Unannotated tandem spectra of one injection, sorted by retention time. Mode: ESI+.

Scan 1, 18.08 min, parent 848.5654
86.0970 14
124.9997 5
184.0733 100
185.0770 12

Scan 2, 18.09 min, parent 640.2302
73.0476 4
91.0579 8
149.0448 4
167.0555 7
225.0431 6
237.0793 100
239.0949 9
299.0613 3
311.0981 4
359.0284 9
533.1547 32
591.1784 4
640.2318 14

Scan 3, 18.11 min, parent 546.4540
71.0689 13
71.0733 13
546.4556 100

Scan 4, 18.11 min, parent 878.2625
86.0971 13
124.9999 5
184.0734 100

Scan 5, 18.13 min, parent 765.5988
60.0817 6
86.0971 19
87.1006 6
125.0002 5
184.0733 100
185.0770 44
186.0779 56
187.0815 16
188.0831 5
765.6006 68

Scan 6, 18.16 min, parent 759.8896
60.0816 3
86.0970 14
124.9999 6
184.0732 100

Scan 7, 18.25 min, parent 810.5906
60.0817 3
69.0709 4
71.0738 3
81.0706 3
86.0970 28
95.0863 3
125.0000 5
146.9818 37
147.9856 3
184.0733 84
810.5929 100

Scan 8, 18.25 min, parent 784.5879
71.0738 4
86.0970 25
95.0861 4
125.0002 5
146.9818 38
184.0734 100
760.5897 14
782.5677 11

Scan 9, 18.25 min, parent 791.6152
60.0817 5
86.0970 23
87.1003 10
124.9997 8
184.0734 100
185.0770 53
186.0780 67
187.0811 23
188.0831 8
791.6166 88

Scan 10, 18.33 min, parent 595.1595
73.0476 41
91.0580 70
92.0573 4
93.0552 4
150.0470 3
167.0548 8
172.7976 3
197.8335 3
223.0821 4
239.0955 16
240.0966 4
241.0928 6
270.9777 5
271.0933 5
285.0091 29
286.0108 6
287.0079 17
299.0619 7
301.0602 14
355.0698 72
356.0720 41
357.0689 100
371.0968 5
372.1027 5
373.0963 5
375.0753 4
420.9927 5
436.7223 4
452.9242 4

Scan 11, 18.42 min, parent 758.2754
73.0476 3
91.0580 7
167.0559 3
184.0733 15
225.0427 4
237.0793 100
299.0615 4
311.0986 3
359.0277 4
667.1727 3
681.1923 8
758.2817 13

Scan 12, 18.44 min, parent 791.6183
60.0816 3
71.0622 14
71.0667 9
86.0971 21
87.1005 6
125.0001 9
184.0734 100
185.0769 24
186.0780 36
187.0811 11
606.5562 3
723.9549 6
791.6176 47

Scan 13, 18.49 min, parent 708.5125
184.0736 15
383.1405 8
439.2036 37
495.2662 100
551.3289 18
663.4527 29
708.5123 95

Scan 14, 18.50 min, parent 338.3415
57.9067 6
67.8790 6
70.9517 19
70.9557 100
102.0314 6
218.1829 8
231.0882 8
309.9935 7
338.3413 55

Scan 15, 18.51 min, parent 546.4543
55.0188 4
71.0318 11
85.1023 1
89.0065 3
115.0214 2
143.0161 7
262.2542 5
264.2684 2
329.2145 2
515.4116 17
529.4283 1
546.4549 100

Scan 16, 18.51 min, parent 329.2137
55.0188 80
73.0294 3
79.0524 3
89.0061 33
98.9847 20
115.0217 43
132.1772 3
143.0163 100
252.9956 4

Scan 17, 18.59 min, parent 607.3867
57.0708 10
327.0778 12
383.1404 42
439.2032 68
495.2657 45
551.3281 14
607.3910 100

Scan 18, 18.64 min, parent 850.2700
73.0477 27
86.0972 15
91.0579 47
146.9824 4
149.0455 12
167.0558 33
184.0735 100
185.0780 10
221.0849 6
223.0638 23
225.0429 31
226.0439 5
239.0959 14
285.0117 11
297.0829 6
299.0615 56
300.0624 20
301.0592 25
344.9766 5
359.0281 10
371.1016 9
418.9992 4
445.1206 4
519.1479 5
520.1382 5
521.1402 5
535.1675 12
536.1707 5
537.1710 23
579.1246 5
593.1584 4
594.1559 10
595.1573 30
669.1743 22
743.1879 4
850.2703 39

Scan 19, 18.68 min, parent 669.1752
73.0475 45
91.0579 100
93.0548 9
149.0449 27
167.0554 53
168.0552 8
169.0520 7
221.0844 22
222.0860 6
223.0815 9
225.0428 18
227.0414 5
239.0948 61
240.0954 19
241.0921 24
285.0083 7
287.0079 5
299.0607 11
301.0598 6
355.0697 11
356.0703 8
357.0677 15
359.0291 6
361.0243 9
418.9947 9
419.9942 7
420.9928 17
429.0894 5
430.0899 6
431.0870 14
477.0013 10
489.0547 6
491.0540 23
563.0742 6
565.0728 32
653.1442 32

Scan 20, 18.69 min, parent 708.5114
184.0732 9
383.1387 5
439.2028 34
495.2660 100
551.3280 17
663.4540 27
708.5112 85

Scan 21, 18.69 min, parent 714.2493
73.0474 3
91.0579 6
149.0449 5
167.0553 7
181.0711 3
184.0733 3
225.0431 5
237.0793 100
239.0949 6
299.0616 6
311.0977 5
344.9766 3
593.1572 4
607.1729 16
714.2499 15

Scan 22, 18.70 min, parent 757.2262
70.9644 5
70.9678 36
73.0476 54
86.0971 10
91.0580 85
125.0003 3
149.0448 31
167.0554 53
184.0735 57
221.0842 27
225.0426 23
233.1893 3
239.0948 71
285.0098 17
299.0630 20
355.0695 12
359.0292 16
400.9841 9
418.9954 30
429.0901 15
440.7013 3
467.7803 3
489.0572 10
563.0734 25
651.1456 100
667.1797 20
723.9218 9

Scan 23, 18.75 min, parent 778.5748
55.0552 4
67.0550 24
69.0708 9
79.0550 18
81.0706 23
83.0860 4
86.0973 3
91.0545 15
93.0704 23
95.0861 23
105.0704 13
107.0858 10
109.1018 11
119.0861 12
121.1016 11
125.0001 3
131.0859 7
133.1019 8
135.1171 4
161.1330 3
184.0732 57
237.0804 11
238.0818 3
239.0782 8
292.3003 10
295.3193 2
386.2760 9
389.3050 42
390.2768 37
392.2935 3
393.2981 4
394.3011 3
512.3139 4
637.5554 17
723.9885 3
778.5714 100

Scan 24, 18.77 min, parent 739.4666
86.9672 3
92.0125 3
184.0734 50
205.0419 5
525.0092 4
724.0048 6
739.4637 100

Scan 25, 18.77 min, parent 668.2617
55.0673 3
61.9514 3
73.0476 4
91.0581 20
149.0447 25
167.0557 51
184.0735 6
197.7942 3
221.0865 4
223.0635 25
225.0439 28
239.0954 20
265.1117 13
281.0509 6
285.0110 4
297.0834 16
299.0618 100
313.1101 3
359.0294 5
369.1232 7
387.1322 53
429.0897 5
445.1209 5
463.2876 4
492.1080 5
519.1435 11
523.4915 4
591.1779 6
651.2383 4
668.2616 34

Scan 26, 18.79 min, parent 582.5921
52.0635 3
86.0958 3
184.0734 37
280.2643 6
281.2677 3
281.2957 17
282.2788 92
299.3060 6
313.1646 3
512.9796 3
519.4941 5
532.9507 3
537.5354 100

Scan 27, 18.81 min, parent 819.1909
60.0816 4
73.0476 8
86.0971 21
91.0580 27
95.0862 5
124.9999 5
167.0558 12
184.0733 100
185.0774 5
221.0844 4
535.9742 4
633.5764 4
634.5836 3
724.0173 5
786.1235 9
802.1521 10

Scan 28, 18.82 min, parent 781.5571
60.0817 3
86.0971 14
125.0005 8
184.0733 100
185.0773 7
781.5552 28

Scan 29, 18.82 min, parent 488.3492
72.0887 23
264.2684 100
421.1031 4
488.3481 82

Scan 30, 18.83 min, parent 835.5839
86.0970 14
125.0003 5
184.0734 100
185.0774 5

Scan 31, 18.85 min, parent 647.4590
57.0707 13
76.0623 5
184.0741 14
188.0008 6
266.0742 6
291.1162 10
347.1784 11
403.2292 7
441.2917 10
647.4589 100

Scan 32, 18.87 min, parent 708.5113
71.0372 9
71.0416 7
184.0732 15
383.1424 7
439.2036 34
495.2659 95
551.3298 18
663.4540 33
708.5119 100

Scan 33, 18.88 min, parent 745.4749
83.0612 3
124.9377 36
142.9481 22
184.0733 18
463.2195 100
745.4745 89

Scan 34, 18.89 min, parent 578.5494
57.0707 5
60.0453 45
60.0817 18
69.0705 5
71.0864 5
81.0707 5
83.0862 4
85.1017 5
95.0863 8
97.1021 4
109.1018 4
184.0733 6
239.2374 6
280.2638 21
298.2736 4
340.3224 29
365.4144 3
535.9865 4
560.5385 8
578.5460 100

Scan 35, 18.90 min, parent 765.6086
60.0816 4
71.1003 21
86.0970 16
184.0734 100
185.0772 24
186.0770 17
600.7480 3
765.6139 27

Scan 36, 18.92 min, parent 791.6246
86.0971 14
125.0003 6
184.0734 100
185.0768 19
186.0778 13
791.6252 23

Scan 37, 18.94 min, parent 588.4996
60.0817 100
71.0409 13
283.2628 9
588.4958 21

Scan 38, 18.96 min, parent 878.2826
184.0734 12
237.0793 100
311.0974 4
829.2310 4
878.2829 16

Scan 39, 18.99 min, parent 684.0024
73.0475 91
91.0579 95
149.0448 29
167.0554 38
221.0844 17
223.0635 6
225.0428 46
227.0226 5
239.0949 42
268.9780 4
281.0507 5
285.0095 38
299.0616 28
324.9861 8
341.0171 13
342.9969 9
344.9766 4
355.0698 21
359.0282 100
400.9843 6
418.9952 10
429.0884 32

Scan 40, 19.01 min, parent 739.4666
71.0331 65
181.0503 6
184.0734 47
253.0724 8
309.6924 5
384.2104 7
385.2110 8
436.7328 6
496.3277 8
718.2016 6
739.4666 100

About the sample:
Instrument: Q Exactive
Material: lipid standard mix
Method: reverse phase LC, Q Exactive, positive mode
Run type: standard
Project: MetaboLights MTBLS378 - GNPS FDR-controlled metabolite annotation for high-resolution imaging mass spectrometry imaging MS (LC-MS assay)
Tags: GNPS Metabolomics MetaboLights
Accession: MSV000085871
